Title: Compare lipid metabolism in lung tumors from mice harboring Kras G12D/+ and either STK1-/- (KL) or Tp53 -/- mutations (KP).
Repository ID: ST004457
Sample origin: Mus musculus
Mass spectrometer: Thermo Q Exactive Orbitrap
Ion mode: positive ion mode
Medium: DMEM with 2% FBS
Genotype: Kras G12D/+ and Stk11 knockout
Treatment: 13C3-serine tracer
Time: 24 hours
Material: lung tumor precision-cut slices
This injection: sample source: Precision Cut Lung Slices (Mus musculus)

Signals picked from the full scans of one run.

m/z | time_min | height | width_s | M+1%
1582.038 | 10.77 | 1.9e6 | 5 | 129
1678.040 | 10.77 | 1.3e6 | 4 | 109
892.568 | 10.77 | 1.1e6 | 6 | 57
1671.064 | 10.77 | 9.0e5 | 3 | 103
709.501 | 10.77 | 8.4e5 | 6 | -
726.526 | 10.77 | 8.4e5 | 4 | -
1612.006 | 10.77 | 6.4e5 | 3 | 91
1590.025 | 10.78 | 6.9e6 | 4 | 91
817.497 | 10.78 | 4.7e6 | 5 | 41
808.511 | 10.78 | 4.6e6 | 14 | 64
1630.040 | 10.78 | 3.2e6 | 4 | 92
1468.010 | 10.78 | 2.5e6 | 6 | 83
1654.041 | 10.78 | 2.1e6 | 5 | 103
1647.067 | 10.78 | 7.9e5 | 5 | 107
910.551 | 10.78 | 7.7e5 | 6 | -
824.543 | 10.78 | 7.4e5 | 9 | -
848.543 | 10.78 | 7.1e5 | 4 | -
539.276 | 10.78 | 6.8e5 | 6 | -
1624.072 | 10.78 | 6.6e5 | 5 | 90
778.508 | 10.78 | 6.5e5 | 5 | -
833.472 | 10.78 | 6.0e5 | 5 | -
1606.040 | 10.79 | 3.5e6 | 4 | 112
926.574 | 10.79 | 2.4e6 | 9 | -
647.422 | 10.79 | 2.0e6 | 7 | 51
868.569 | 10.79 | 9.6e5 | 6 | -
1533.032 | 10.79 | 7.9e5 | 8 | -
665.432 | 10.80 | 1.0e6 | 5 | 44
512.467 | 10.81 | 5.6e6 | 8 | 41
1564.008 | 10.81 | 1.6e6 | 7 | 104
1558.032 | 10.81 | 1.6e6 | 6 | -
909.547 | 10.81 | 1.5e6 | 7 | -
826.558 | 10.81 | 1.3e6 | 10 | -
844.569 | 10.81 | 1.2e6 | 4 | -
687.542 | 10.81 | 9.3e5 | 7 | -
1610.061 | 10.81 | 8.4e5 | 6 | -
1680.051 | 10.81 | 8.3e5 | 7 | -
569.538 | 10.81 | 6.3e5 | 5 | -
1555.021 | 10.81 | 6.2e5 | 7 | -
1559.053 | 10.81 | 6.9e6 | 5 | 96
1566.025 | 10.81 | 6.5e6 | 5 | 102
